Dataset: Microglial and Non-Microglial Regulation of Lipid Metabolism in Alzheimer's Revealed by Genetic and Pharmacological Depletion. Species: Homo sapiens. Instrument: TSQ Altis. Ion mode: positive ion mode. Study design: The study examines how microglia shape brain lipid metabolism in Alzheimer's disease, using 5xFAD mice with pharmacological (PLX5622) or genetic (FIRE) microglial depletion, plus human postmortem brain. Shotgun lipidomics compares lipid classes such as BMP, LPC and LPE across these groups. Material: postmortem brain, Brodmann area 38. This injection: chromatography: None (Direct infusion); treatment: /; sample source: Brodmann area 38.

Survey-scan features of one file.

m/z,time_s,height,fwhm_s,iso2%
751.1,332,3.1e5,5,-
747.9,333,4.8e5,22,-
728.5,333,4.4e5,19,-
838.2,333,3.2e5,10,-
660.4,333,3.2e5,26,-
636.2,333,3.1e5,18,-
601.4,333,5.5e5,14,-
752.9,333,5.3e5,9,-
710.2,333,3.4e5,16,-
899.8,333,3.2e5,10,-
604.0,333,3.1e5,12,-
732.1,333,3.1e5,6,-
612.7,333,2.9e5,22,-
658.0,334,3.3e5,26,-
648.1,334,3.1e5,13,-
609.7,334,3.1e5,22,-
661.0,334,3.1e5,47,-
613.6,335,4.6e5,14,-
614.2,335,4.5e5,6,-
903.5,335,4.1e5,11,-
654.7,335,3.9e5,23,-
615.1,335,3.4e5,17,-
607.8,335,3.2e5,17,-
956.8,335,3.0e5,40,-
997.1,335,2.9e5,15,-
665.0,336,4.3e5,49,-
719.3,336,4.1e5,9,-
615.6,336,4.0e5,26,-
726.6,336,3.9e5,25,-
916.2,336,3.8e5,47,-
718.0,336,3.8e5,10,-
617.4,336,3.5e5,3,-
864.8,336,3.0e5,18,-
921.6,337,4.7e5,10,-
605.1,337,4.1e5,23,-
715.4,337,3.4e5,24,-
749.8,337,3.2e5,15,-
626.4,337,3.1e5,12,-
857.4,337,3.5e5,34,-
674.2,338,5.2e5,14,-
